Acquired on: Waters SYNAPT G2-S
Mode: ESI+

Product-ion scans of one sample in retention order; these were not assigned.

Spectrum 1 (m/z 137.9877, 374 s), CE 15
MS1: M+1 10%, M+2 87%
TALL, >50%: 83.966 93.007 96.962 98.961 | MEDIUM, 10-50%: 116.974

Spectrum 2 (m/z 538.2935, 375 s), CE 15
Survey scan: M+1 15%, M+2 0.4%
TALL, >50%: 538.294 | SHORT, <10%: 55.959 57.021 57.974 59.984 68.944 71.072 71.976 77.000 82.945 86.959 90.127 94.099 102.067 123.035 206.948 266.040 382.227

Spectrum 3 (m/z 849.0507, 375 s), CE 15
TALL, >50%: 110.071 120.082 776.382 788.328 797.514 798.276 815.222 819.318 823.280 830.219 841.617 842.753 843.431 845.245 845.724 846.886 | MEDIUM, 10-50%: 84.044 744.664

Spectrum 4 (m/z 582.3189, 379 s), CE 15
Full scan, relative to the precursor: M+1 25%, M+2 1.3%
TALL, >50%: 582.320 | SHORT, <10%: 51.019 62.071 69.929 71.008 71.063 80.969 105.025 117.961 128.850 129.130 133.875 144.044 144.896 145.921 225.968 307.881 352.300

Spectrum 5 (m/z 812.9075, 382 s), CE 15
TALL, >50%: 86.097 119.051 184.074 724.360 754.399 790.368 | MEDIUM, 10-50%: 136.074 259.110 290.192 498.774 506.792 522.262 579.745 701.230 717.878 777.187 789.794 794.404

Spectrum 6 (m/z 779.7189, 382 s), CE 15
TALL, >50%: 184.074 | MEDIUM, 10-50%: 86.097 | SHORT, <10%: 125.002 169.122 185.075 267.847 453.736 475.224 481.243 506.063 560.834 571.628 597.480 597.519 685.841 707.014 723.482 755.384

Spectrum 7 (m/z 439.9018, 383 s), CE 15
TALL, >50%: 54.079 73.960 87.944 136.070 439.904 | MEDIUM, 10-50%: 50.953 61.917 64.050 75.062 81.002 120.031 143.138 153.181 207.891 212.785 216.943 266.209 289.915

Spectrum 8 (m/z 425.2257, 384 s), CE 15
TALL, >50%: 135.126 | MEDIUM, 10-50%: 188.011 189.953 205.099 249.179 308.786 419.888 425.232 | SHORT, <10%: 124.122 211.959 255.099 267.843 293.108 330.217 344.814 345.028 347.154 405.687

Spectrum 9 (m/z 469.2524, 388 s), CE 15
TALL, >50%: 167.974 | MEDIUM, 10-50%: 77.037 95.068 109.103 129.071 151.042 152.105 158.096 181.101 199.146 201.051 295.172 310.081 374.002 426.329 431.163 448.268 457.922

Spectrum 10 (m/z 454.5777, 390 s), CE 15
TALL, >50%: 146.075 153.071 162.128 189.082 198.092 203.184 235.121 272.827 286.215 290.062 358.996 413.267 438.305 439.313 | MEDIUM, 10-50%: 105.069 259.079 438.267 438.295

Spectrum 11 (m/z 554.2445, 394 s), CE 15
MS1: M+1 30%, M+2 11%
TALL, >50%: 518.223 554.244 | MEDIUM, 10-50%: 500.212 519.228 536.233 537.234 | SHORT, <10%: 148.006 476.210 488.206 488.217 489.218 501.216 506.226 520.217 520.229 537.249 538.231 545.233

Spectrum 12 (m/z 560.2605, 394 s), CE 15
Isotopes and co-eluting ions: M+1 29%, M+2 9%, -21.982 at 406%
TALL, >50%: 560.261 | SHORT, <10%: 518.223 519.221 542.247

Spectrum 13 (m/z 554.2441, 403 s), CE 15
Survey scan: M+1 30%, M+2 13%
TALL, >50%: 554.243 | MEDIUM, 10-50%: 500.212 518.222 536.231 | SHORT, <10%: 57.892 205.976 483.200 488.209 501.216 502.206 516.201 516.214 519.215 519.229 520.226 537.236 540.232 544.729

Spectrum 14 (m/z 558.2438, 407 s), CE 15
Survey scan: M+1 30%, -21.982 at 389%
TALL, >50%: 558.245 | SHORT, <10%: 516.205 534.218 540.232 541.236 542.164

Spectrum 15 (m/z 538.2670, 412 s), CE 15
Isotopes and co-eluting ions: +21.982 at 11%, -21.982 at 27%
TALL, >50%: 148.004 519.250 | MEDIUM, 10-50%: 150.000 395.246 411.250 412.247 412.255 484.246 485.256 499.297 502.259 520.261 520.276 521.254 521.273 522.259 538.271 | SHORT, <10%: 413.251

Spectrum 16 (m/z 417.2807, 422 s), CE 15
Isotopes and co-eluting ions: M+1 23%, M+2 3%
TALL, >50%: 417.281 | SHORT, <10%: 259.887 365.844 403.210

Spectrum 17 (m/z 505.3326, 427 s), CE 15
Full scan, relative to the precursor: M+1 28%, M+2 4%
TALL, >50%: 505.334 | SHORT, <10%: 105.072 105.898 107.085 145.100 148.003 149.133 263.176 334.129 377.346 384.946 431.680 466.752 486.257 487.315 489.314 493.140 500.205

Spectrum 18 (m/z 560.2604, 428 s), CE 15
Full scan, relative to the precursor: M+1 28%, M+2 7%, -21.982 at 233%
TALL, >50%: 560.261 | SHORT, <10%: 500.211 518.222 542.249 543.251 544.182 544.246 554.242

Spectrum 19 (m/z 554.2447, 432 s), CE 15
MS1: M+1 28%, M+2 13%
TALL, >50%: 554.244 | MEDIUM, 10-50%: 500.213 501.215 518.223 536.233 537.235 | SHORT, <10%: 248.027 429.242 482.202 502.206 502.220 512.304 513.319 516.180 519.227 520.228 538.227 538.243

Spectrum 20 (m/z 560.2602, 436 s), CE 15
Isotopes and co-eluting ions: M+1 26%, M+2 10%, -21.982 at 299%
TALL, >50%: 560.261 | SHORT, <10%: 518.225 542.250 543.254

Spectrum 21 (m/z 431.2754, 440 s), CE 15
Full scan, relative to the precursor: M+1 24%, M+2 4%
TALL, >50%: 139.053 140.041 157.103 159.120 211.009 214.030 217.978 249.163 253.077 257.180 258.138 271.203 311.175 364.036 394.134 412.283 413.303 414.154

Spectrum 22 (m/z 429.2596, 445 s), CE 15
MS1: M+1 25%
TALL, >50%: 429.259 | MEDIUM, 10-50%: 67.054 91.054 129.071 173.135 175.147 177.165 201.127 210.085 264.134 265.140 266.141 275.131 299.052 327.109 343.117 393.149 413.239

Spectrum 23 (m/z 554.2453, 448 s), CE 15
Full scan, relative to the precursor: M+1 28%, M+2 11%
TALL, >50%: 554.244 | MEDIUM, 10-50%: 500.213 501.217 518.223 536.235 537.238 | SHORT, <10%: 248.028 429.239 446.159 482.202 498.199 502.201 502.210 502.222 519.229 520.215 520.227 538.234

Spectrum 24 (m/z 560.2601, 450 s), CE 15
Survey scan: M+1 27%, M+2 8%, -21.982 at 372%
TALL, >50%: 560.260 | SHORT, <10%: 184.072 500.212 542.237 542.252 543.251 554.242

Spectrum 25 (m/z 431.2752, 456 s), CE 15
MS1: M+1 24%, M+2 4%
TALL, >50%: 431.275 | SHORT, <10%: 112.506 164.067

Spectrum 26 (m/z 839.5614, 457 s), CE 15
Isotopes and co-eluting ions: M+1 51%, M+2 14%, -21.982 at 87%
TALL, >50%: 431.271 560.260 560.269 | MEDIUM, 10-50%: 84.047 184.071 184.076 265.003 370.228 432.279 490.299 525.189 604.026 722.157 769.019 775.896 801.894 802.677 828.956

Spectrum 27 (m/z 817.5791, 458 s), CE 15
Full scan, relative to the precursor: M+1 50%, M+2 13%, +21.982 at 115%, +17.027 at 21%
TALL, >50%: 184.075 | MEDIUM, 10-50%: 86.098 126.004 180.022 185.074 185.080 443.218 451.164 466.238 555.201 560.255 564.740 622.652 635.476 662.843 741.060 764.246 791.747

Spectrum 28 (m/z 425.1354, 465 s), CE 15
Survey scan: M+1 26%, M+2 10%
TALL, >50%: 210.087 | MEDIUM, 10-50%: 84.044 127.051 264.136 | SHORT, <10%: 69.992 84.047 99.019 127.036 133.064 139.049 165.048 170.058 171.118 182.055 199.152 211.090 215.063 321.149

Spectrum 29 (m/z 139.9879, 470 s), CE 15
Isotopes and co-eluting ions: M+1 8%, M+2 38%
TALL, >50%: 100.956 128.058 | MEDIUM, 10-50%: 98.985 99.965 116.065 122.895

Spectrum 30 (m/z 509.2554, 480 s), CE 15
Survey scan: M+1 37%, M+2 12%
TALL, >50%: 145.013 151.117 185.131 210.082 222.145 245.097 252.150 253.251 276.183 308.980 333.224 337.270 339.294 349.270 351.167 473.324 496.049 504.710

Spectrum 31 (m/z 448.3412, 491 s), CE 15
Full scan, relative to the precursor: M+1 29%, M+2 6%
TALL, >50%: 85.029 128.062 184.076 185.129 201.164 253.187 271.202 289.216 298.201 408.175 448.339 | MEDIUM, 10-50%: 119.084 123.119 166.079 199.148 218.811 254.198 415.228

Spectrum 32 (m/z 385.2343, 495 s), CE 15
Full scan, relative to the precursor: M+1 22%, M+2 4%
TALL, >50%: 91.056 107.085 127.005 128.063 133.074 152.947 182.938 184.077 184.207 185.134 197.114 290.935 320.121 329.077 352.123 374.915 380.743 | MEDIUM, 10-50%: 111.054

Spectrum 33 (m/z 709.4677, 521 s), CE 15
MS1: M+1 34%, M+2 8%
TALL, >50%: 709.467 | SHORT, <10%: 184.073

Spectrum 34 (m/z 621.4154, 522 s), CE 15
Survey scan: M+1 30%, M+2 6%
TALL, >50%: 621.416

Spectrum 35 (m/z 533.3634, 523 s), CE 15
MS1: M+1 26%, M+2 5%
TALL, >50%: 533.364

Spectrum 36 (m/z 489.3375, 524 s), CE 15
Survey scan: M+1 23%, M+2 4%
TALL, >50%: 489.338

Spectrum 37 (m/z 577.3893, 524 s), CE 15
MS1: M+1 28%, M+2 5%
TALL, >50%: 577.390

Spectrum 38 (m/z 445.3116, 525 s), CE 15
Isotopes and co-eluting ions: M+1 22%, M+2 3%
TALL, >50%: 445.312

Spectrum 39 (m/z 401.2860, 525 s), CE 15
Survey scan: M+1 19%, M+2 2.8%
TALL, >50%: 401.286

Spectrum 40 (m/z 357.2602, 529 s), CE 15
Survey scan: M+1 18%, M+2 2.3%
TALL, >50%: 357.260 | SHORT, <10%: 54.968 74.063 91.054 114.983 139.006 147.117 153.069 163.005 171.116 179.043 181.099 184.070 201.165 225.131 240.040 243.215 355.736

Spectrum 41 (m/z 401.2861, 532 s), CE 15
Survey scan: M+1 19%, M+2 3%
TALL, >50%: 401.286 | SHORT, <10%: 133.101 184.073

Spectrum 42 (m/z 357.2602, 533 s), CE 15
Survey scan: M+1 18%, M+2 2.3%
TALL, >50%: 357.260 | SHORT, <10%: 91.053 94.073 112.987 135.981 154.075 175.075 185.997 189.019 191.124 197.008 223.997 226.017 241.001 241.992 280.137 311.828 316.219

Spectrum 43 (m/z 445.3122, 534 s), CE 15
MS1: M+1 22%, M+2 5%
TALL, >50%: 445.311 | SHORT, <10%: 107.073 165.049 239.179 314.030

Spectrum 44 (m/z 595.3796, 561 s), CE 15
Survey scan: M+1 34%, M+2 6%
TALL, >50%: 595.380 | MEDIUM, 10-50%: 184.074 | SHORT, <10%: 97.066 146.984 171.064 185.078 243.116 293.127 310.307 313.274 331.173 411.312 454.324 471.311 472.305 498.345 509.264 556.219

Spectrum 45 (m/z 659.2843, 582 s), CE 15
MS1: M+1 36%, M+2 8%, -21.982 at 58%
TALL, >50%: 184.073 | MEDIUM, 10-50%: 659.283 | SHORT, <10%: 85.099 86.096 125.001 201.772 475.343 478.354 517.340 517.351 519.311 520.372 537.347 616.328 635.173 636.412 640.349 641.482

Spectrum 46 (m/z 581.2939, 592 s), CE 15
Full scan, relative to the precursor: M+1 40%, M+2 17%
TALL, >50%: 581.294 | SHORT, <10%: 86.098 108.125 145.133 186.914 189.927 206.765 395.317 439.341 440.345 441.347 461.328 481.008 484.365 488.495 515.072 529.787 563.336

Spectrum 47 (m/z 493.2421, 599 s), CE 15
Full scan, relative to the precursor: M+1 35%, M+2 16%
TALL, >50%: 184.076 | MEDIUM, 10-50%: 86.097 104.109 179.073 184.072 191.063 204.139 215.131 253.147 256.072 260.181 283.258 317.942 327.166 435.289 441.209 478.325 493.236

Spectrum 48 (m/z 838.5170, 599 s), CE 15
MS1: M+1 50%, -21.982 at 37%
TALL, >50%: 184.072 781.514 | MEDIUM, 10-50%: 86.097 136.077 280.168 451.671 559.252 620.395 621.504 654.480 657.523 754.849 779.546 780.609 782.023 782.508 785.980 838.517

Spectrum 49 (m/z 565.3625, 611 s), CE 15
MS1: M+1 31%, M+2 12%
TALL, >50%: 565.363 | MEDIUM, 10-50%: 86.096 289.241 408.735 426.326 426.745 437.096 441.351 499.779 506.999 524.292 | SHORT, <10%: 347.032 383.268 419.107 447.211 465.552 547.343

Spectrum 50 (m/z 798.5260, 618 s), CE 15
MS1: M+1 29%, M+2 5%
TALL, >50%: 738.451 739.450 798.526 | MEDIUM, 10-50%: 737.449 740.451 | SHORT, <10%: 86.097 162.956 164.957 184.074 525.609 575.495 576.503 577.505 614.459 614.469 615.460 737.463 796.522

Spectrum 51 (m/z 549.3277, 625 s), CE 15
TALL, >50%: 80.113 124.999 184.070 184.076 327.076 379.047 | MEDIUM, 10-50%: 105.110 182.142 238.125 291.117 356.202 363.040 419.234 419.277 431.691 487.876 530.526 534.382

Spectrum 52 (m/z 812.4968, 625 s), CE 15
TALL, >50%: 184.074 | MEDIUM, 10-50%: 86.096 780.547 812.498 | SHORT, <10%: 125.000 125.003 185.076 185.086 216.186 226.014 500.044 629.475 716.452 769.486 777.460 790.504 796.540 796.556

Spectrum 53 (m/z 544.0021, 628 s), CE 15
TALL, >50%: 83.049 105.068 121.101 173.133 487.279 | MEDIUM, 10-50%: 421.288 542.442

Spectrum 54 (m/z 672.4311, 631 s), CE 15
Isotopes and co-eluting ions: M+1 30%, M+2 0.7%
TALL, >50%: 672.433 | SHORT, <10%: 203.067 267.805 391.193 461.317 462.325 477.738 489.352 555.448 573.335 585.027 596.709 603.310 617.289 617.487 619.732 637.390 638.417

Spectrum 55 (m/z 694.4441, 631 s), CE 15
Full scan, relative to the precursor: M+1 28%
TALL, >50%: 322.654 327.300 383.716 694.444 | MEDIUM, 10-50%: 71.923 148.117 215.867 219.173 289.161 392.156 409.881 420.439 423.315 535.191 555.395 557.998 592.366 630.948

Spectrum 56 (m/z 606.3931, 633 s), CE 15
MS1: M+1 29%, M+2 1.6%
TALL, >50%: 606.391 | SHORT, <10%: 83.013 140.039 232.147 279.194 300.121 311.292 408.279 415.928 446.800 480.662 495.832 499.177 502.206 554.833 573.012 586.709 591.872

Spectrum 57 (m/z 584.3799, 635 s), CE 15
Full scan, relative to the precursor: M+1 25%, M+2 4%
TALL, >50%: 299.135 558.004 561.344 584.378 | MEDIUM, 10-50%: 61.078 199.092 249.910 269.859 300.139 318.716 368.112 388.043 439.346 460.258 506.608 507.091 554.207 573.799

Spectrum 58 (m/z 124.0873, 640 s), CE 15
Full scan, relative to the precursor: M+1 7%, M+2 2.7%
TALL, >50%: 54.043 94.066 | MEDIUM, 10-50%: 91.097

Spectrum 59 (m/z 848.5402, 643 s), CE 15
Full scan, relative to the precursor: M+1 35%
TALL, >50%: 721.470 780.537 780.554 781.541 | MEDIUM, 10-50%: 184.071 184.077 597.485 642.887 665.454 781.560 781.849 782.554 789.451 789.476 790.458 791.449 798.764 848.550

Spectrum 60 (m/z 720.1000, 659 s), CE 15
TALL, >50%: 720.097 | MEDIUM, 10-50%: 597.488 | SHORT, <10%: 135.117 311.254 421.293 484.375 527.862 549.314 651.618 687.620 690.759 691.084 697.063 700.091 700.425 700.758 700.782 707.690

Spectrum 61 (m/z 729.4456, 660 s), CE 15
TALL, >50%: 570.833 603.375 605.427 629.366 642.572 670.758 676.416 700.450 705.413 729.441 | MEDIUM, 10-50%: 170.118 428.739 434.364 535.279 578.307 685.404 700.755 705.738

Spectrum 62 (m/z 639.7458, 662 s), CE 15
TALL, >50%: 89.061 177.114 421.241 441.237 527.391 565.410 573.824 594.272 600.031 | MEDIUM, 10-50%: 63.994 375.205 378.222 384.872 513.376 515.274 545.853 610.590 638.244

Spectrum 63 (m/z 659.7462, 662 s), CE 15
TALL, >50%: 184.074 480.245 602.126 613.347 632.719 633.047 639.816 646.388 | MEDIUM, 10-50%: 344.367 347.854 456.339 496.401 502.261 569.310 613.044 613.082 618.044 643.032

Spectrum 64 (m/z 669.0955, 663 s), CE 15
TALL, >50%: 89.060 488.837 566.975 626.713 646.731 647.055 647.731 | MEDIUM, 10-50%: 184.069 319.896 391.183 481.585 515.349 556.699 580.215 609.203 622.426 648.056 667.513

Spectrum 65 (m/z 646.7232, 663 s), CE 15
TALL, >50%: 646.715 | MEDIUM, 10-50%: 86.098 184.071 312.321 349.178 505.716 533.675 536.335 607.462 626.724 627.734 636.915 | SHORT, <10%: 98.986 149.128 264.268 481.855 543.252 633.210

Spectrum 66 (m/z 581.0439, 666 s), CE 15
TALL, >50%: 133.085 183.866 333.199 457.437 462.868 527.039 | MEDIUM, 10-50%: 57.916 76.918 167.954 184.074 262.165 312.286 326.775 333.188 421.233 444.659 481.481 522.060

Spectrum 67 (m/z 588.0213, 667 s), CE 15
TALL, >50%: 568.691 588.023 | MEDIUM, 10-50%: 113.888 141.142 327.870 375.997 444.393 476.335 480.221 494.449 496.671 502.319 513.022 538.627 539.333 568.360 572.383 572.432

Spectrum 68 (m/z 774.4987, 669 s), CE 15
TALL, >50%: 774.500 | SHORT, <10%: 125.001 184.074 185.079 487.824 524.736 630.965 746.487 752.491 770.041 771.805 772.538

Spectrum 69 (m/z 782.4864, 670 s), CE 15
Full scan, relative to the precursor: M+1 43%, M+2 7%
TALL, >50%: 184.073 782.489 | SHORT, <10%: 86.095 124.997 185.082 469.053 562.184 597.471 598.480 598.493 599.487 646.704 656.044 672.070 722.484 732.775 739.312 752.488

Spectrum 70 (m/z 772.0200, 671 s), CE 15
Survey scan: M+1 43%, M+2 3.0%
TALL, >50%: 184.074 | MEDIUM, 10-50%: 86.095 730.474 730.979 738.451 738.466 738.949 738.971 739.470 756.546 756.561 772.021 | SHORT, <10%: 86.099 125.000 612.904 757.552 764.014 770.471

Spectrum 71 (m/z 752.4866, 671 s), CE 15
TALL, >50%: 752.485 | SHORT, <10%: 184.074 395.229 484.368 523.993 541.154 553.137 576.973 644.565 653.484 665.372 678.919 688.762 692.642 717.451 717.958 740.119 741.335

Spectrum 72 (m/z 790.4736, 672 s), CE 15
TALL, >50%: 184.074 | MEDIUM, 10-50%: 86.097 756.555 | SHORT, <10%: 60.081 125.001 185.074 185.081 482.691 651.527 703.415 708.459 708.966 709.478 757.553 772.534 772.553 773.538 790.483

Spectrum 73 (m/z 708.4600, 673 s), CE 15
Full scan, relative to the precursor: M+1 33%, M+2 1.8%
TALL, >50%: 708.460 | SHORT, <10%: 195.224 304.937 343.229 492.468 495.271 561.538 581.156 616.600 659.278 674.928 701.661 705.982

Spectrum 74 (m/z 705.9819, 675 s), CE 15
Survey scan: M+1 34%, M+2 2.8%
TALL, >50%: 672.424 672.915 | MEDIUM, 10-50%: 151.113 184.073 277.217 358.271 369.358 383.141 439.195 495.270 496.272 664.436 665.444 665.581 673.432 690.655 698.470 705.980
